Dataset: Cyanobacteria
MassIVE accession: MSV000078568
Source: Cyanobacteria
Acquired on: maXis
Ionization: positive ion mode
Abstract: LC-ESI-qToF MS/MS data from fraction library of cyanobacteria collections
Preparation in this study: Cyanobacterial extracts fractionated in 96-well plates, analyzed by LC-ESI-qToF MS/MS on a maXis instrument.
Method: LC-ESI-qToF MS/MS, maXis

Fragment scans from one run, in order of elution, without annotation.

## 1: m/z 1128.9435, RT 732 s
158.965 4%, 226.951 10%, 268.966 5%, 294.942 5%, 301.031 4%, 311.930 5%, 379.920 4%, 380.923 4%, 398.235 5%, 430.928 5%, 437.157 4%, 444.856 4%, 447.895 5%, 463.840 4%, 466.533 100%, 467.387 4%, 467.537 28%, 468.547 16%, 469.540 5%, 519.142 4%, 566.900 5%, 584.505 4%, 605.428 4%, 626.854 6%, 645.595 4%, 702.865 4%, 748.378 4%, 854.824 7%, 979.327 5%, 990.771 5%, 1005.088 5%, 1037.821 6%, 1065.310 4%, 1094.283 5%, 1105.755 5%, 1126.767 4%

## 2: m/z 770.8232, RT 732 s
108.083 20%, 147.115 8%, 158.964 50%, 226.951 100%, 227.956 7%, 242.922 8%, 293.248 7%, 294.941 7%, 315.845 8%, 360.949 9%, 362.925 28%, 401.223 10%, 417.009 8%, 418.009 12%, 418.062 8%, 430.913 49%, 431.920 7%, 438.795 10%, 445.323 8%, 473.072 51%, 473.142 7%, 474.077 8%, 485.079 8%, 493.041 9%, 498.905 47%, 499.901 10%, 549.109 13%, 566.897 30%, 567.900 9%, 602.994 7%, 608.873 7%, 634.862 15%, 635.903 8%, 702.854 13%, 702.866 9%, 768.794 8%

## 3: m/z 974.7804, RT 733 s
160.138 8%, 161.018 7%, 200.956 7%, 226.951 100%, 263.123 7%, 294.942 14%, 296.289 7%, 301.208 7%, 307.229 7%, 309.128 16%, 310.274 9%, 311.267 10%, 312.279 7%, 314.203 11%, 362.929 26%, 363.923 8%, 420.826 8%, 430.913 27%, 498.901 7%, 566.890 11%, 583.525 7%, 634.863 12%, 663.469 7%, 685.423 9%, 686.461 9%, 702.859 27%, 703.852 11%, 769.451 7%, 770.848 13%, 771.866 7%, 838.831 22%, 841.879 8%, 872.838 9%, 931.707 7%, 971.625 8%, 974.769 10%

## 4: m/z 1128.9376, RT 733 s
158.962 7%, 226.951 12%, 227.954 5%, 281.153 6%, 344.160 6%, 362.914 5%, 377.764 6%, 447.897 7%, 462.864 6%, 463.850 7%, 466.534 100%, 467.535 50%, 493.134 5%, 563.417 5%, 610.731 6%, 634.868 9%, 647.555 8%, 685.427 11%, 685.472 7%, 686.420 7%, 687.434 8%, 725.520 6%, 732.760 5%, 757.611 5%, 768.828 7%, 780.255 5%, 795.877 5%, 875.286 7%, 952.773 5%, 958.427 6%, 961.745 7%, 967.760 6%, 974.793 5%, 995.773 7%, 1042.824 6%, 1084.779 6%

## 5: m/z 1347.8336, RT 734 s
430.910 3%, 685.434 100%, 686.439 57%, 687.439 14%

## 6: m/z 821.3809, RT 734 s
120.112 4%, 154.101 6%, 155.155 5%, 158.099 5%, 158.970 6%, 160.138 5%, 161.109 5%, 162.116 4%, 164.142 4%, 200.953 4%, 226.950 12%, 242.931 6%, 285.152 5%, 362.927 7%, 406.918 4%, 430.909 11%, 447.897 4%, 476.734 4%, 503.808 5%, 566.884 4%, 573.215 5%, 619.899 4%, 647.571 5%, 651.882 10%, 685.436 100%, 686.437 59%, 686.730 4%, 687.001 4%, 687.437 8%, 688.442 7%, 706.857 4%, 749.781 5%, 753.414 6%, 760.792 4%, 769.717 5%, 807.984 7%

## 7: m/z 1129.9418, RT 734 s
158.965 4%, 172.119 4%, 226.949 13%, 294.939 3%, 362.932 3%, 381.316 3%, 430.913 8%, 437.158 3%, 447.908 4%, 462.855 4%, 463.516 4%, 465.394 3%, 465.502 4%, 466.391 4%, 466.534 100%, 467.539 39%, 468.509 3%, 468.548 10%, 469.025 3%, 469.534 5%, 469.927 3%, 473.199 3%, 485.119 3%, 490.878 3%, 498.900 4%, 591.152 3%, 685.437 5%, 686.453 4%, 687.445 4%, 752.301 5%, 760.764 3%, 872.856 3%, 873.727 3%, 1072.771 3%, 1106.739 4%, 1125.922 3%

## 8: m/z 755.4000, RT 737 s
158.963 4%, 226.949 5%, 656.311 3%, 685.429 33%, 686.435 20%, 687.435 5%, 694.335 4%, 695.347 11%, 709.379 6%, 710.378 38%, 711.376 100%, 712.379 82%, 713.382 21%, 714.391 4%, 752.396 3%, 753.410 5%

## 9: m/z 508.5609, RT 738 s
97.099 24%, 158.955 30%, 218.920 24%, 226.215 23%, 226.950 25%, 255.157 32%, 256.262 22%, 256.303 23%, 268.300 25%, 270.320 17%, 282.277 23%, 284.296 37%, 284.334 44%, 307.073 23%, 311.930 22%, 326.340 25%, 327.337 24%, 343.133 26%, 371.159 22%, 379.909 28%, 382.392 27%, 384.259 35%, 433.713 23%, 438.455 25%, 439.156 21%, 441.351 20%, 442.378 27%, 492.543 23%, 501.655 24%, 502.935 32%, 506.568 100%

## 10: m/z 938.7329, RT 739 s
90.976 6%, 158.965 10%, 204.910 6%, 226.949 100%, 228.963 7%, 257.981 6%, 268.169 7%, 273.156 6%, 277.088 7%, 277.137 14%, 277.175 10%, 278.176 6%, 280.161 6%, 308.942 6%, 362.926 22%, 363.923 12%, 364.930 6%, 422.875 9%, 430.914 19%, 459.810 6%, 498.219 8%, 522.685 8%, 536.245 6%, 565.741 6%, 566.879 23%, 573.923 7%, 634.942 8%, 635.875 6%, 664.913 6%, 668.871 6%, 685.431 11%, 693.304 7%, 702.871 7%, 703.872 6%, 770.847 8%, 902.627 6%

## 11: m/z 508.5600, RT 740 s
197.209 50%, 226.954 43%, 252.874 44%, 256.262 100%, 256.300 52%, 257.267 43%, 268.291 48%, 270.313 88%, 284.293 78%, 301.903 51%, 306.901 66%, 354.373 52%, 371.161 34%, 372.963 50%, 381.289 88%, 403.220 63%, 437.428 50%, 464.518 44%, 481.958 44%, 489.472 46%, 492.508 39%, 505.310 52%, 506.554 80%, 506.662 52%

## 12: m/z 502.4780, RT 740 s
158.968 14%, 184.889 18%, 225.220 19%, 226.953 61%, 227.954 17%, 252.875 22%, 321.980 19%, 362.933 15%, 447.206 19%, 474.784 19%, 498.296 23%, 499.347 14%, 500.516 100%

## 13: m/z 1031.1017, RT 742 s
158.968 15%, 226.948 12%, 227.960 5%, 233.118 4%, 238.070 7%, 241.937 5%, 265.972 6%, 353.832 5%, 353.903 6%, 362.926 9%, 366.169 5%, 379.070 5%, 420.885 6%, 430.912 10%, 447.903 5%, 472.157 5%, 494.564 25%, 495.574 9%, 496.585 5%, 508.561 5%, 522.525 7%, 522.597 100%, 523.604 38%, 524.613 9%, 526.552 5%, 685.449 6%, 716.672 5%, 760.810 5%, 828.723 5%, 879.298 5%, 894.870 5%, 908.731 7%, 912.767 6%, 942.806 5%, 994.370 5%, 1027.805 5%

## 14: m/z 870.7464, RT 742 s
158.962 19%, 226.952 100%, 227.963 6%, 228.958 7%, 294.943 9%, 329.247 6%, 362.926 32%, 409.154 8%, 430.914 31%, 494.571 7%, 498.888 15%, 504.136 8%, 533.254 11%, 534.269 10%, 556.857 7%, 566.884 19%, 567.888 11%, 577.360 8%, 583.912 6%, 586.772 6%, 592.281 7%, 593.273 15%, 594.274 9%, 634.884 19%, 648.976 7%, 691.816 7%, 702.861 15%, 770.842 7%, 804.285 6%, 816.052 9%, 830.291 9%, 833.283 4%, 834.294 6%, 867.520 7%, 868.587 6%

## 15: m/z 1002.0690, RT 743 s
158.964 8%, 226.956 31%, 295.936 5%, 296.210 5%, 320.857 4%, 337.103 5%, 362.938 9%, 430.166 5%, 430.918 6%, 466.539 18%, 467.536 12%, 480.528 5%, 492.799 5%, 494.572 42%, 495.575 21%, 496.582 5%, 498.906 5%, 506.559 6%, 520.124 5%, 521.755 4%, 522.601 100%, 523.606 38%, 524.604 7%, 524.714 5%, 524.840 6%, 525.605 5%, 526.484 4%, 526.574 5%, 566.896 10%, 691.836 4%, 702.854 5%, 770.862 5%, 829.840 4%, 857.759 5%, 864.776 6%, 997.963 5%

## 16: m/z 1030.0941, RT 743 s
105.035 9%, 159.965 6%, 226.955 15%, 320.873 6%, 347.257 6%, 362.929 10%, 370.266 7%, 420.888 12%, 422.882 7%, 435.183 7%, 447.893 6%, 465.221 6%, 492.980 7%, 494.570 42%, 495.576 7%, 496.576 8%, 498.899 7%, 503.504 8%, 509.556 7%, 520.605 7%, 521.432 6%, 522.600 100%, 522.815 7%, 523.606 62%, 524.602 17%, 525.607 6%, 533.012 6%, 760.818 8%, 771.871 8%, 779.456 7%, 852.392 7%, 867.720 7%, 889.300 6%, 936.790 8%, 978.797 6%, 1027.638 6%

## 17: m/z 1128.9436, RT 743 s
158.964 11%, 226.956 20%, 242.919 4%, 244.935 5%, 327.157 5%, 388.842 5%, 430.913 8%, 431.922 5%, 441.367 7%, 450.517 7%, 466.537 100%, 467.544 37%, 468.545 6%, 472.502 6%, 515.581 6%, 523.605 5%, 541.269 5%, 566.900 5%, 583.887 5%, 584.892 8%, 634.881 6%, 650.792 6%, 685.467 5%, 704.938 5%, 770.873 6%, 831.682 6%, 839.898 6%, 921.743 7%, 940.864 7%, 962.304 5%, 964.694 5%, 991.825 5%, 1017.334 6%, 1031.234 5%, 1061.817 5%, 1125.814 7%

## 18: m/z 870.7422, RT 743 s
158.963 22%, 226.953 100%, 227.000 13%, 227.963 13%, 242.944 13%, 326.891 10%, 362.931 35%, 369.202 9%, 430.773 9%, 430.918 38%, 432.919 12%, 441.058 9%, 447.320 9%, 481.570 9%, 498.907 45%, 499.916 9%, 515.879 10%, 523.616 9%, 533.262 22%, 535.255 9%, 566.885 28%, 591.534 8%, 592.258 12%, 593.280 17%, 634.882 18%, 637.154 9%, 639.780 9%, 658.823 11%, 686.428 11%, 693.455 10%, 702.869 19%, 703.027 12%, 770.849 10%, 783.034 9%, 832.309 8%, 867.673 8%

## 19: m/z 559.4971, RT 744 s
158.963 52%, 162.946 48%, 216.924 54%, 226.954 100%, 278.929 54%, 321.153 56%, 322.131 44%, 352.902 43%, 353.095 55%, 353.915 45%, 366.901 54%, 420.794 55%, 430.906 43%, 555.599 55%, 557.096 44%, 557.344 44%

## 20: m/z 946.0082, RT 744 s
132.089 6%, 174.940 6%, 197.017 5%, 200.955 5%, 226.950 13%, 288.288 5%, 428.196 6%, 432.975 6%, 438.517 5%, 452.515 5%, 466.486 5%, 466.535 100%, 467.542 44%, 469.540 7%, 480.515 11%, 483.123 6%, 488.801 6%, 495.273 5%, 498.914 4%, 522.591 10%, 551.333 5%, 552.329 5%, 577.490 6%, 602.903 6%, 605.682 5%, 609.504 5%, 634.040 6%, 652.063 5%, 677.889 5%, 685.449 5%, 702.885 8%, 706.849 5%, 779.819 5%, 783.647 5%, 788.625 5%, 943.834 6%

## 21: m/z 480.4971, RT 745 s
135.054 12%, 158.966 11%, 200.206 13%, 218.809 13%, 226.949 21%, 228.229 49%, 229.280 9%, 242.279 12%, 254.288 10%, 256.263 100%, 257.264 7%, 268.298 10%, 284.295 23%, 299.312 12%, 308.909 9%, 312.353 11%, 335.145 10%, 343.131 9%, 343.223 10%, 366.931 9%, 413.217 9%, 435.367 10%, 441.297 9%, 451.329 10%, 477.489 9%

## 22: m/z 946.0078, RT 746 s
148.114 5%, 158.964 7%, 201.052 6%, 226.953 21%, 258.271 6%, 265.962 4%, 268.957 4%, 301.174 6%, 302.859 4%, 321.177 4%, 330.707 4%, 362.921 8%, 415.186 4%, 430.912 7%, 431.931 5%, 441.298 9%, 442.334 5%, 466.534 100%, 467.538 32%, 468.541 12%, 480.515 7%, 481.142 5%, 498.900 8%, 499.894 4%, 502.933 5%, 561.694 5%, 566.895 5%, 634.860 6%, 647.657 4%, 653.907 4%, 702.857 5%, 708.960 5%, 725.355 4%, 840.353 4%, 856.854 5%, 942.702 4%

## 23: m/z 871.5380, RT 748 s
158.965 31%, 200.257 11%, 226.951 100%, 227.952 17%, 230.923 8%, 239.232 9%, 292.962 12%, 315.234 11%, 352.160 9%, 352.911 8%, 360.130 8%, 362.923 38%, 396.435 9%, 404.969 9%, 430.913 42%, 432.910 9%, 434.876 8%, 437.183 9%, 494.559 8%, 498.899 8%, 533.253 14%, 566.883 14%, 567.483 9%, 591.757 9%, 592.265 22%, 593.276 46%, 594.276 28%, 612.941 8%, 634.880 13%, 692.689 10%, 702.870 10%, 811.643 10%, 839.833 9%, 867.830 8%, 868.556 10%, 869.965 10%

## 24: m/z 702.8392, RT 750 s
158.962 43%, 160.968 6%, 184.875 7%, 186.976 6%, 197.976 5%, 225.193 5%, 226.951 100%, 242.276 5%, 294.935 12%, 303.118 6%, 343.152 4%, 362.925 29%, 383.137 5%, 388.901 6%, 401.937 5%, 403.123 4%, 420.237 5%, 422.840 5%, 430.912 99%, 431.911 7%, 432.917 7%, 433.043 4%, 459.513 5%, 489.899 5%, 498.899 27%, 499.904 6%, 500.907 10%, 522.508 5%, 522.622 7%, 556.859 5%, 566.884 22%, 567.915 6%, 570.482 5%, 634.869 18%, 635.867 5%, 663.473 5%
